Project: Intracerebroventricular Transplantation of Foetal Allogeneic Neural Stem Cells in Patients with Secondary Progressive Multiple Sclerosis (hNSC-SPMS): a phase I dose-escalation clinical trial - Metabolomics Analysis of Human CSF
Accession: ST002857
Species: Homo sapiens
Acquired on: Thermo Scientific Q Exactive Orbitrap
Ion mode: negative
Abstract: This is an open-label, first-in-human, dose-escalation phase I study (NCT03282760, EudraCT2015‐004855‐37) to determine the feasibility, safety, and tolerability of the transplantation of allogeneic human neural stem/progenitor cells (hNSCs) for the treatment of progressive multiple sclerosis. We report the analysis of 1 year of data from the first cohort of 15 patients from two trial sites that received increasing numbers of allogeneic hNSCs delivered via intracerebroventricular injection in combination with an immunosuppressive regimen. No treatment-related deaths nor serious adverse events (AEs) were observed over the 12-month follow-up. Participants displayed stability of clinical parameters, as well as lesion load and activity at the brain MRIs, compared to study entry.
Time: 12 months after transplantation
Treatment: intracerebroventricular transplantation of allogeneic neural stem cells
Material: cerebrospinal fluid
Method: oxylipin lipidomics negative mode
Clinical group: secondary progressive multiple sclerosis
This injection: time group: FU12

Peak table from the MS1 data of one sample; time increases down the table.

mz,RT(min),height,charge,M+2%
479.923,0.88,5.4e4,-,-
373.008,0.88,5.2e4,-,-
247.044,0.88,5.0e4,-,-
263.039,0.88,4.9e4,-,-
155.045,0.88,4.9e4,-,-
258.959,0.88,4.9e4,-,-
199.022,0.88,4.8e4,-,-
193.023,0.88,4.6e4,-,-
110.024,0.88,4.6e4,-,-
169.061,0.88,4.6e4,-,-
271.940,0.88,4.6e4,-,-
134.046,0.88,4.5e4,-,-
260.994,0.88,4.4e4,-,-
257.900,0.88,4.4e4,-,-
187.072,0.88,4.2e4,-,-
141.030,0.88,4.1e4,-,-
143.951,0.88,4.1e4,-,-
237.007,0.88,3.9e4,-,-
116.034,0.88,3.7e4,-,-
353.951,0.88,3.6e4,-,-
129.029,0.88,3.5e4,-,-
382.975,0.88,3.4e4,-,-
281.905,0.89,2.7e5,-,-
235.918,0.89,2.2e5,-,-
413.904,0.89,2.0e5,-,-
316.956,0.89,1.5e5,-,-
322.856,0.89,1.4e5,-,-
232.059,0.89,1.4e5,-,-
326.984,0.89,1.3e5,-,-
204.941,0.89,1.1e5,-,-
320.859,0.89,1.1e5,-,-
139.050,0.89,1.1e5,-,-
384.943,0.89,1.0e5,-,-
248.978,0.89,1.0e5,-,-
166.061,0.89,1.0e5,-,-
318.953,0.89,9.6e4,-,-
262.901,0.89,9.1e4,-,-
264.898,0.89,8.2e4,-,-
206.938,0.89,8.2e4,-,-
213.001,0.89,8.2e4,-,-
376.911,0.89,7.8e4,-,-
374.915,0.89,7.6e4,-,-
324.853,0.89,7.4e4,-,-
147.937,0.89,7.4e4,-,-
473.860,0.89,4.8e4,-,-
188.046,0.89,4.7e4,-,-
359.849,0.89,4.6e4,-,-
386.940,0.89,4.5e4,-,-
380.815,0.89,4.5e4,-,-
217.895,0.89,4.2e4,-,-
207.088,0.89,4.0e4,-,-
347.979,0.89,3.3e4,-,-
127.014,0.89,3.2e4,-,-
160.998,0.90,3.3e5,-,-
181.918,0.90,1.8e5,-,-
177.022,0.90,1.2e5,-,-
162.995,0.90,1.1e5,-,-
251.864,0.90,8.8e4,-,-
140.046,0.90,8.7e4,-,-
471.863,0.90,8.6e4,-,-
217.884,0.90,8.4e4,-,-
124.890,0.90,8.2e4,-,-
187.062,0.90,7.8e4,-,-
330.888,0.90,7.5e4,-,-
272.929,0.90,7.1e4,-,-
183.915,0.90,6.7e4,-,-
198.924,0.90,6.5e4,-,-
253.861,0.90,6.3e4,-,-
337.013,0.90,6.0e4,-,-
394.972,0.90,5.9e4,-,-
207.923,0.90,5.6e4,-,-
369.961,0.90,5.4e4,-,-
328.982,0.90,5.0e4,-,-
274.926,0.90,4.9e4,-,-
227.905,0.90,4.7e4,-,-
184.904,0.90,4.5e4,-,-
228.942,0.90,4.2e4,-,-
121.896,0.90,3.6e4,-,-
250.976,0.90,3.5e4,-,-
192.936,0.90,3.5e4,-,-
286.935,0.90,3.2e4,-,-
174.001,0.90,3.2e4,-,-
176.884,0.90,3.0e4,-,-
144.966,0.90,2.9e4,-,-
229.069,0.90,1.1e5,-,-
332.885,0.90,7.7e4,-,-
180.920,0.90,7.3e4,-,-
168.831,0.90,4.4e4,-,-
182.916,0.90,3.8e4,-,-
119.946,0.90,2.9e4,-,-
136.051,0.91,2.4e5,-,-
125.035,0.91,1.6e5,-,-
107.024,0.91,1.2e5,-,-
282.958,0.91,8.0e4,-,-
123.019,0.91,5.2e4,-,-
142.040,0.91,4.6e4,-,-
214.073,0.91,3.1e4,-,-
158.035,0.91,3.1e4,-,-
162.842,0.92,1.9e5,-,-
172.998,0.92,1.5e5,-,-
227.054,0.92,1.2e5,-,-
190.920,0.92,1.2e5,-,-
174.886,0.92,1.0e5,-,-
152.046,0.92,7.9e4,-,-
116.024,0.92,7.0e4,-,-
340.917,0.92,6.7e4,-,-
182.907,0.92,6.0e4,-,-
150.030,0.92,4.7e4,-,-
192.917,0.92,4.6e4,-,-
174.995,0.92,4.5e4,-,-
144.869,0.92,4.4e4,-,-
231.089,0.92,3.5e4,-,-
145.051,0.92,1.5e5,-,-
171.027,0.92,1.2e5,-,-
108.019,0.92,6.7e4,-,-
183.027,0.92,5.6e4,-,-
137.035,0.93,1.1e5,-,-
154.927,0.93,8.0e4,-,-
201.078,0.93,6.3e4,-,-
154.918,0.93,5.7e4,-,-
342.914,0.93,4.4e4,-,-
288.859,0.93,4.1e4,-,-
130.867,0.93,3.8e4,-,-
131.875,0.93,3.7e4,-,-
142.995,0.93,3.6e4,-,-
190.073,0.93,3.5e4,-,-
183.067,0.93,2.9e4,-,-
156.924,0.93,2.8e4,-,-
134.035,0.94,2.4e5,-,-
118.040,0.94,1.1e5,-,-
195.113,0.94,5.1e4,-,-
193.073,0.94,5.1e4,-,-
218.874,0.94,5.1e4,-,-
286.862,0.94,4.3e4,-,-
207.836,0.94,4.1e4,-,-
116.034,0.94,2.7e4,-,-
131.035,0.94,1.2e5,-,-
228.903,0.94,6.3e4,-,-
350.946,0.94,6.0e4,-,-
325.888,0.94,5.3e4,-,-
173.046,0.94,5.2e4,-,-
216.089,0.94,5.0e4,-,-
220.871,0.94,4.5e4,-,-
230.900,0.94,3.9e4,-,-
177.040,0.94,3.3e4,-,-
177.011,0.94,3.2e4,-,-
135.019,0.94,2.4e4,-,-
181.050,0.95,2.6e5,-,-
163.062,0.95,1.8e5,-,-
102.956,0.95,1.7e5,-,-
110.035,0.95,1.1e5,-,-
157.051,0.95,1.1e5,-,-
238.932,0.95,1.1e5,-,-
189.078,0.95,9.5e4,-,-
162.019,0.95,9.4e4,-,-
119.024,0.95,8.5e4,-,-
104.953,0.95,7.5e4,-,-
135.044,0.95,7.4e4,-,-
180.077,0.95,7.0e4,-,-
112.050,0.95,5.8e4,-,-
170.870,0.95,4.8e4,-,-
156.056,0.95,4.6e4,-,-
170.944,0.95,4.4e4,-,-
138.030,0.95,4.3e4,-,-
191.057,0.95,4.3e4,-,-
239.009,0.95,4.0e4,-,-
128.877,0.95,4.0e4,-,-
114.018,0.95,4.0e4,-,-
176.900,0.95,4.0e4,-,-
149.035,0.95,3.6e4,-,-
172.051,0.95,3.6e4,-,-
196.072,0.95,2.4e4,-,-
148.051,0.96,2.9e5,-,-
122.035,0.96,2.3e5,-,-
133.040,0.96,1.4e5,-,-
151.050,0.96,1.3e5,-,-
162.066,0.96,1.2e5,-,-
175.062,0.96,1.1e5,-,-
160.051,0.96,9.8e4,-,-
149.046,0.96,7.5e4,-,-
146.035,0.96,7.4e4,-,-
164.046,0.96,7.3e4,-,-
178.062,0.96,7.1e4,-,-
126.880,0.96,6.1e4,-,-
296.891,0.96,5.9e4,-,-
154.898,0.96,5.2e4,-,-
240.929,0.96,3.8e4,-,-
190.062,0.96,3.7e4,-,-
228.089,0.96,3.7e4,-,-
369.878,0.96,3.6e4,-,-
198.078,0.96,3.3e4,-,-
172.867,0.96,3.1e4,-,-
137.891,0.96,2.6e4,-,-
135.067,0.96,2.5e4,-,-
121.040,0.96,1.5e5,-,-
128.870,0.96,6.8e4,-,-
173.868,0.96,4.0e4,-,-
196.061,0.96,3.8e4,-,-
137.046,0.96,2.9e4,-,-
308.917,0.96,2.5e4,-,-
142.065,0.97,9.3e4,-,-
360.975,0.97,5.0e4,-,-
223.918,0.97,2.7e4,-,-
228.942,0.97,2.5e4,-,-
158.014,0.97,2.4e4,-,-
208.953,0.98,7.3e4,-,-
292.987,0.98,6.6e4,-,-
148.949,0.98,4.0e4,-,-
147.957,0.98,2.9e4,-,-
245.947,0.99,9.6e4,-,-
124.039,0.99,6.2e4,-,-
155.950,0.99,2.4e4,-,-
154.050,0.99,3.4e4,-,-
306.919,1.00,7.4e4,-,-
127.873,1.00,6.0e4,-,-
291.885,1.01,6.4e4,-,-
129.878,1.01,4.8e4,-,-
293.883,1.01,4.7e4,-,-
411.959,1.01,2.6e4,-,-
168.066,1.01,2.3e4,-,-
521.083,1.01,2.2e4,-,-
167.019,1.01,1.7e5,-,-
213.025,1.01,4.2e4,-,-
150.988,1.01,3.5e4,-,-
226.966,1.01,3.0e4,-,-
447.894,1.01,2.8e4,-,-
403.904,1.01,2.5e4,-,-
301.914,1.01,2.5e4,-,-
363.881,1.01,2.4e4,-,-
202.108,1.01,2.1e4,-,-
248.961,1.02,1.5e5,-,-
140.071,1.02,1.2e5,-,-
213.049,1.02,5.9e4,-,-
225.897,1.02,3.0e4,-,-
182.900,1.02,2.8e4,-,-
387.860,1.02,2.5e4,-,-
374.906,1.02,2.5e4,-,-
251.885,1.02,2.4e4,-,-
184.097,1.02,2.3e4,-,-
261.942,1.03,2.6e5,-,-
280.989,1.03,9.9e4,-,-
316.948,1.03,8.7e4,-,-
335.917,1.03,8.0e4,-,-
180.899,1.03,7.0e4,-,-
183.897,1.03,5.7e4,-,-
379.906,1.03,5.1e4,-,-
145.966,1.03,4.9e4,-,-
205.839,1.03,4.2e4,-,-
287.942,1.03,4.0e4,-,-
267.929,1.03,1.0e5,-,-
225.915,1.03,6.1e4,-,-
384.935,1.03,3.8e4,-,-
244.898,1.03,2.8e4,-,-
151.070,1.03,2.2e4,-,-
161.961,1.04,1.1e5,-,-
394.891,1.04,2.5e4,-,-
201.113,1.04,2.3e4,-,-
357.924,1.05,8.9e4,-,-
136.909,1.05,4.8e4,-,-
319.873,1.05,3.1e4,-,-
244.888,1.05,2.2e4,-,-
136.894,1.05,6.1e4,-,-
139.907,1.05,4.9e4,-,-
200.949,1.05,4.0e4,-,-
196.971,1.05,2.8e4,-,-
183.067,1.05,2.6e4,-,-
254.917,1.06,2.8e4,-,-
190.062,1.06,2.8e4,-,-
190.054,1.06,2.8e4,-,-
205.098,1.06,2.2e4,-,-
228.089,1.07,2.4e4,-,-
158.081,1.07,8.1e4,-,-
104.927,1.07,5.0e4,-,-
397.889,1.07,4.0e4,-,-
179.071,1.08,2.2e4,-,-
174.077,1.08,2.1e4,-,-
226.024,1.08,2.0e4,-,-
176.998,1.08,2.2e4,-,-
144.045,1.09,2.8e4,-,-
312.927,1.09,2.5e4,-,-
229.069,1.10,2.3e5,-,-
177.011,1.10,1.4e5,-,-
257.101,1.10,1.4e5,-,-
131.035,1.10,1.0e5,-,-
206.951,1.10,7.0e4,-,-
361.995,1.10,5.7e4,-,-
209.950,1.10,5.4e4,-,-
237.014,1.10,4.6e4,-,-
172.990,1.10,4.1e4,-,-
219.979,1.10,3.5e4,-,-
261.978,1.10,3.5e4,-,-
321.018,1.10,3.4e4,-,-
150.055,1.10,2.7e4,-,-
135.067,1.10,2.5e4,-,-
143.951,1.10,2.2e4,-,-
383.976,1.10,8.0e4,-,-
247.014,1.10,7.0e4,-,-
243.085,1.10,5.3e4,-,-
216.980,1.10,4.7e4,-,-
175.988,1.10,3.4e4,-,-
253.031,1.10,2.8e4,-,-
236.985,1.10,2.8e4,-,-
237.005,1.10,2.4e4,-,-
227.053,1.10,2.3e4,-,-
125.899,1.10,2.3e4,-,-
286.970,1.10,2.3e4,-,-
204.089,1.10,2.3e4,-,-
120.898,1.10,2.0e4,-,-
308.078,1.11,3.3e4,-,-
259.999,1.11,3.2e4,-,-
310.931,1.11,3.1e4,-,-
256.974,1.11,2.9e4,-,-
164.930,1.11,2.1e4,-,-
156.958,1.12,4.0e4,-,-
141.055,1.12,2.3e4,-,-
151.070,1.12,2.3e4,-,-
194.973,1.12,6.0e4,-,-
335.961,1.12,2.4e4,-,-
263.104,1.13,1.1e5,-,-
137.023,1.13,2.7e4,-,-
218.104,1.13,2.3e4,-,-
124.893,1.13,2.1e4,-,-
154.995,1.13,2.1e4,-,-
241.119,1.14,3.7e4,-,-
190.073,1.14,2.6e4,-,-
237.099,1.14,2.0e4,-,-
181.061,1.14,2.3e4,-,-
122.024,1.14,2.2e4,-,-
189.956,1.15,5.5e4,-,-
186.929,1.15,5.4e4,-,-
118.932,1.15,2.2e4,-,-
274.132,1.16,2.1e4,-,-
242.105,1.16,2.1e4,-,-
137.046,1.16,2.0e4,-,-
131.035,1.17,1.1e5,-,-
244.998,1.17,6.4e4,-,-
136.931,1.17,3.6e4,-,-
258.916,1.17,2.3e4,-,-
191.057,1.17,2.1e4,-,-
172.051,1.18,2.4e4,-,-
341.908,1.18,2.4e4,-,-
154.946,1.18,2.3e4,-,-
242.055,1.18,2.2e4,-,-
271.228,1.18,2.1e4,-,-
160.087,1.18,2.1e4,-,-
171.946,1.18,2.6e4,-,-
121.059,1.18,2.2e4,-,-
140.082,1.19,3.1e4,-,-
238.120,1.19,2.2e4,-,-
256.121,1.20,2.6e4,-,-
200.094,1.20,2.4e4,-,-
180.114,1.20,2.2e4,-,-
215.128,1.20,2.2e4,-,-
111.055,1.22,5.7e4,-,-
254.927,1.22,4.1e4,-,-
227.004,1.22,2.9e4,-,-
258.916,1.22,2.5e4,-,-
197.043,1.23,9.8e4,-,-
187.014,1.23,6.5e4,-,-
329.902,1.23,4.7e4,-,-
328.904,1.23,3.5e4,-,-
196.971,1.23,2.2e4,-,-
403.904,1.23,2.1e4,-,-
225.007,1.23,2.5e5,-,-
241.069,1.23,5.0e4,-,-
316.075,1.23,2.7e4,-,-
259.014,1.23,2.3e4,-,-
207.125,1.23,2.1e4,-,-
226.007,1.24,3.5e4,-,-
326.904,1.24,2.7e4,-,-
396.891,1.24,2.6e4,-,-
585.981,1.24,2.1e4,-,-
447.064,1.24,2.0e4,-,-
231.968,1.25,2.4e4,-,-
189.011,1.25,2.2e4,-,-
169.086,1.25,2.0e4,-,-
365.888,1.25,3.4e4,-,-
131.035,1.26,8.6e4,-,-
156.077,1.26,2.1e4,-,-
182.900,1.26,2.0e4,-,-
297.901,1.27,3.3e4,-,-
114.074,1.27,2.4e4,-,-
141.030,1.27,2.2e4,-,-
152.978,1.27,5.3e4,-,-
197.902,1.27,3.5e4,-,-
114.935,1.28,4.5e4,-,-
209.129,1.29,2.7e4,-,-
303.989,1.31,4.5e4,-,-
307.856,1.31,2.4e4,-,-
378.919,1.31,2.1e4,-,-
131.035,1.31,7.5e4,-,-
339.920,1.31,3.6e4,-,-
226.024,1.31,2.5e4,-,-
179.071,1.32,2.3e4,-,-
144.958,1.33,4.3e4,-,-
199.058,1.33,3.3e4,-,-
186.113,1.33,5.5e4,-,-
178.993,1.33,2.1e4,-,-
585.982,1.33,2.1e4,-,-
187.941,1.34,2.1e4,-,-
